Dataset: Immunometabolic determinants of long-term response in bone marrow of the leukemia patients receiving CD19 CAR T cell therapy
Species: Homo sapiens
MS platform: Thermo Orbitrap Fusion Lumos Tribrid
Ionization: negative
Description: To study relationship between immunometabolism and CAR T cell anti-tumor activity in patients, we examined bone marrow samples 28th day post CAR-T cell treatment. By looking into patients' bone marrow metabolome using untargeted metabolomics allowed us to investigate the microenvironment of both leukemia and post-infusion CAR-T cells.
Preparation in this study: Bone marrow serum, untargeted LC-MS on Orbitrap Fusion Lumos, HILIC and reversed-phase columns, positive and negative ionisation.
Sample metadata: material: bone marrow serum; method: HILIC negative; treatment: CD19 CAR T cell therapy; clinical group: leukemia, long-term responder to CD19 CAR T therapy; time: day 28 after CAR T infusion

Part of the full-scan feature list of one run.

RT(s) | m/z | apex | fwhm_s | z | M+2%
529 | 269.0019 | 7.0e5 | 3 | - | -
529 | 205.0094 | 3.6e5 | 5 | 1 | -
529 | 203.0302 | 3.1e5 | 3 | 1 | -
529 | 287.0125 | 2.1e5 | 5 | 1 | -
529 | 137.0584 | 2.1e5 | 3 | - | -
529 | 285.0333 | 1.4e5 | 3 | - | -
529 | 351.0052 | 1.4e5 | 3 | - | -
529 | 139.0377 | 3.5e5 | 5 | 1 | -
529 | 269.9837 | 2.1e5 | 3 | 1 | -
529 | 166.9837 | 1.7e5 | 15 | - | -
529 | 349.0259 | 1.3e5 | 3 | - | -
529 | 152.0023 | 1.2e5 | 3 | - | -
529 | 319.9799 | 7.7e4 | 3 | - | -
529 | 414.9980 | 7.7e4 | 2 | - | -
530 | 513.1955 | 8.0e4 | 3 | - | -
531 | 256.0680 | 8.4e4 | 4 | - | -
531 | 176.0441 | 1.5e5 | 5 | - | -
532 | 208.9346 | 3.5e5 | 4 | - | -
532 | 250.0809 | 2.6e5 | 5 | 1 | -
532 | 236.0653 | 2.4e5 | 6 | 1 | -
532 | 161.0568 | 2.3e5 | 3 | - | -
532 | 286.9120 | 1.6e5 | 3 | - | -
532 | 210.9315 | 1.5e5 | 4 | - | -
532 | 232.9792 | 1.2e5 | 4 | - | -
532 | 286.9508 | 1.1e5 | 3 | - | -
532 | 258.0472 | 8.7e4 | 7 | - | -
532 | 235.9536 | 8.2e4 | 3 | - | -
533 | 168.0778 | 1.2e6 | 5 | 1 | -
533 | 275.0385 | 1.0e5 | 5 | - | -
533 | 193.0354 | 1.1e6 | 4 | - | -
534 | 213.0492 | 7.7e5 | 2 | 1 | -
534 | 285.0816 | 6.6e5 | 2 | - | -
534 | 305.0116 | 3.9e5 | 2 | - | -
534 | 308.0978 | 3.0e5 | 3 | - | -
534 | 74.0247 | 2.7e5 | 3 | - | -
534 | 87.0564 | 2.4e5 | 2 | - | -
534 | 322.1135 | 1.6e5 | 3 | - | -
534 | 347.0710 | 1.4e5 | 2 | - | -
534 | 295.0524 | 1.4e5 | 2 | - | -
534 | 280.2118 | 7.3e4 | 3 | - | -
